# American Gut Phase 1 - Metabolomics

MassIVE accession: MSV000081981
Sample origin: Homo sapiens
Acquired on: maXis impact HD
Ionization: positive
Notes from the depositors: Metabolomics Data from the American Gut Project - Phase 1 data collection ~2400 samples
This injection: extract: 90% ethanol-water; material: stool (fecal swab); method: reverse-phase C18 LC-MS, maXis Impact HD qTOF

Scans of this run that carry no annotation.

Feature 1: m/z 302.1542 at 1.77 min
strong (>30%): 256.1285 239.1031 202.0830 185.0553 141.1029
medium (5-30%): 302.1558 257.1319 240.1112 211.1068 210.1237 193.0986 133.0605 96.0803 87.0542
weak (<5%): 300.1981 157.0570 156.0747

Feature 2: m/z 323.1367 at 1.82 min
strong (>30%): 306.1039 290.0536 258.1259 241.0221 218.0206 209.0918 165.1031 163.0864 155.0441
medium (5-30%): 321.1289 279.1235 268.1325 237.0323 228.1070 221.0939 190.0852 186.0202 181.0957 180.1041 175.0699 167.0632 116.1060

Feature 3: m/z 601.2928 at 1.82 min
strong (>30%): 301.1506
medium (5-30%): 521.1220 521.0600 514.3860 507.3671 496.2469 436.2379 413.0795 323.1295 303.1224 302.1501 299.0911 276.9233 275.1054 271.9995 257.1103 256.1294 202.0847 185.0363 159.0894 151.0513 143.0695

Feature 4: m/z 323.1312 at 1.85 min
strong (>30%): 323.1313 209.0938
medium (5-30%): 321.2430 305.1183 284.0037 280.1085 264.1189 262.1133 234.1196 231.0621 225.0718 219.0340 213.1057 212.0736 193.0967 183.0336 181.1083 169.1070 163.0827 150.0225 119.0510 105.0227

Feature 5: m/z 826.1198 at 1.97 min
strong (>30%): 622.0331 205.0979
medium (5-30%): 623.0305 558.0122 539.9998 188.0694
weak (<5%): 541.0005 475.9924 413.9749

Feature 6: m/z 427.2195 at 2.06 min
strong (>30%): 427.2195 310.1397
medium (5-30%): 353.1829 311.1370 264.1366 255.0992 246.1253 229.1135 213.1219 208.1099 191.0865 181.1038 163.0824 137.0716
weak (<5%): 335.1740 310.0927 304.1484 284.1054 260.0688 197.0825 162.1028 153.0983

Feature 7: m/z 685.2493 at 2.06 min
strong (>30%): 204.0855 138.0555
medium (5-30%): 652.2502 529.6596 491.5162 489.0623 457.4898 418.1392 400.1178 366.1346 341.2279 298.0981 261.1307 221.9992 220.0733 186.0770 170.0756 169.0726 168.0596 150.9857 126.0534 122.0593

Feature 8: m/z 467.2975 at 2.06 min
strong (>30%): 229.1540
medium (5-30%): 363.1056 292.1673 261.1326 231.1679 230.1516 190.0905 173.0209 168.0560 117.0711 116.0695 92.0625 86.0973
weak (<5%): 397.9798 380.1615 349.1560 311.1358 289.2465 216.0140 204.0840 90.0505

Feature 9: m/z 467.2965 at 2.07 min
strong (>30%): 229.1550
medium (5-30%): 261.1320 231.1535 230.1571 116.0699 86.0951

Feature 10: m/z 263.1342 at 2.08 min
strong (>30%): 261.1304
medium (5-30%): 263.1349

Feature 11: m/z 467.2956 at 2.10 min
strong (>30%): 229.1545
medium (5-30%): 261.1310 230.1606 116.0701
weak (<5%): 86.0956

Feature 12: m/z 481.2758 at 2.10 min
strong (>30%): 229.1542
medium (5-30%): 230.1575 116.0698 86.0970
weak (<5%): 256.1184 117.0745

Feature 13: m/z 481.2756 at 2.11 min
strong (>30%): 229.1551
medium (5-30%): 256.1185 230.1578 116.0703

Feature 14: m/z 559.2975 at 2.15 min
strong (>30%): 213.1227
medium (5-30%): 559.2991 542.2814 541.2864 523.2752 505.2583 475.2594 293.1515 291.1587 290.1483 283.1660 273.1710 214.1255 188.0923 171.0811 116.0727
weak (<5%): 518.6887 451.9170 268.0984 266.1619 214.0757 169.8698

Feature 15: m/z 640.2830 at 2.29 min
strong (>30%): 640.2860 622.2697 586.2518 217.1175
medium (5-30%): 623.2792 605.2714 604.2578 556.2380 389.1665 388.1536 360.1549 340.1273 319.1260 312.1329 305.1529 297.1039 264.1230 228.1053 198.0891 195.0770 186.0763 174.0887

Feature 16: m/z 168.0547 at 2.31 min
strong (>30%): 168.0540
medium (5-30%): 148.0564 139.0511 135.0483 126.0455
weak (<5%): 163.0307 155.0571 154.0582 149.0094 148.1446 145.0143 142.0259 138.0347 133.0335 130.9682 126.9706 125.9824 120.9811 111.0970 102.9683 84.9592 78.9683

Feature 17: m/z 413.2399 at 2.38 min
strong (>30%): 413.2398 238.1184
medium (5-30%): 282.1435 246.1226 236.1388 220.1085 194.0939 180.1120
weak (<5%): 411.2386 411.1892 349.1409 299.1163 295.1859 264.7138 264.1305 247.1230 235.1349 215.1408 183.0973 164.0806 152.0789 125.0396

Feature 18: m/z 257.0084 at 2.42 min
strong (>30%): 257.0081 132.0100
medium (5-30%): 255.1725 255.1351 239.1477 238.1396 235.0076 234.9567 210.0150 191.0446 160.9936 141.1005 134.0425 133.0847 133.0424 133.0118 124.0787 121.0789 116.0758 93.0434 89.0648 75.0496

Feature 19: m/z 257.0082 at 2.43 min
strong (>30%): 257.0077 132.0108
medium (5-30%): 246.0722 239.1475 239.0883 237.1202 215.0013 207.1093 182.0731 177.0376 157.0649 145.0576 134.0397 134.0076 133.0425 94.9629 86.0059
weak (<5%): 236.0555 178.1180 178.0399 156.1389 77.9935

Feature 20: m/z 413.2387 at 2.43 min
strong (>30%): 413.2387 238.1208
medium (5-30%): 282.1443 239.1233 220.1084 218.1269 194.0941 137.0715
weak (<5%): 397.2187 370.2043 365.1493 351.1989 340.2122 327.1519 195.0952 180.1024 172.1214 158.0935 153.1063 152.0869 136.0874 131.0798

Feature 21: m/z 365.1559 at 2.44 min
strong (>30%): 365.1573 363.1606
weak (<5%): 363.3177 363.0991 356.2093 345.1863 343.8640 317.1156 312.9974 277.0978 239.9761 229.0594 217.1141 205.0971 197.0464 192.0705 171.0828 168.0642 165.1110 144.0536 113.0692 76.9699

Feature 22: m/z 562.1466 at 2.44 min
strong (>30%): 482.1943 213.1230
medium (5-30%): 559.3054 542.2994 541.2857 523.2753 506.2676 505.2709 483.1964 475.2600 214.1251 188.0924
weak (<5%): 293.1476 283.1652 235.1498

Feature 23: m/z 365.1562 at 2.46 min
strong (>30%): 365.1556 363.1629
weak (<5%): 363.2218 305.1513 207.0515 183.0754

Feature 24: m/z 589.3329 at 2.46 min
strong (>30%): 264.1403 263.1395
medium (5-30%): 587.2909 262.0821 120.0800 116.0693
weak (<5%): 589.3314 127.0565

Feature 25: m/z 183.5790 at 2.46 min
strong (>30%): 163.0273 161.0646 139.0513
medium (5-30%): 181.0374 180.9979 166.8465 162.1174 159.9635 156.0375 152.0610 148.0562 145.0212 139.1439 137.0998 135.0467 126.0440 119.0047 117.0406 113.9638 113.0394
weak (<5%): 162.0666 100.9877

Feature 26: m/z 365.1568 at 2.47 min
strong (>30%): 363.1624
medium (5-30%): 365.1586 305.1563

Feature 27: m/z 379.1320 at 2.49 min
strong (>30%): 379.1315 377.1405
medium (5-30%): 319.1370 277.0942 251.0838 221.0700
weak (<5%): 215.1373 189.0385 163.0285

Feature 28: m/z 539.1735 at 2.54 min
strong (>30%): 539.1740
medium (5-30%): 420.2325 419.2262 213.1230
weak (<5%): 537.2831 477.2249 476.1697 439.2433 439.2002 437.2314 378.1694 344.0851 327.0608 311.1690 292.0774 283.1098 243.0867 236.1250 203.0772 155.0199 140.1142 139.0909

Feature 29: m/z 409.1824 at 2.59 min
strong (>30%): 409.1836
medium (5-30%): 407.2372 407.1877 372.2133 371.2185 323.1955 212.1271
weak (<5%): 390.2307 389.2181 354.2215 353.2125 325.2123 324.1904 295.1169 257.1924 248.1502 231.1449 230.1404 188.0712 164.1051 124.0753 86.0953

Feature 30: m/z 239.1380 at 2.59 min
strong (>30%): 239.1401 221.1275 175.1232
medium (5-30%): 222.1221
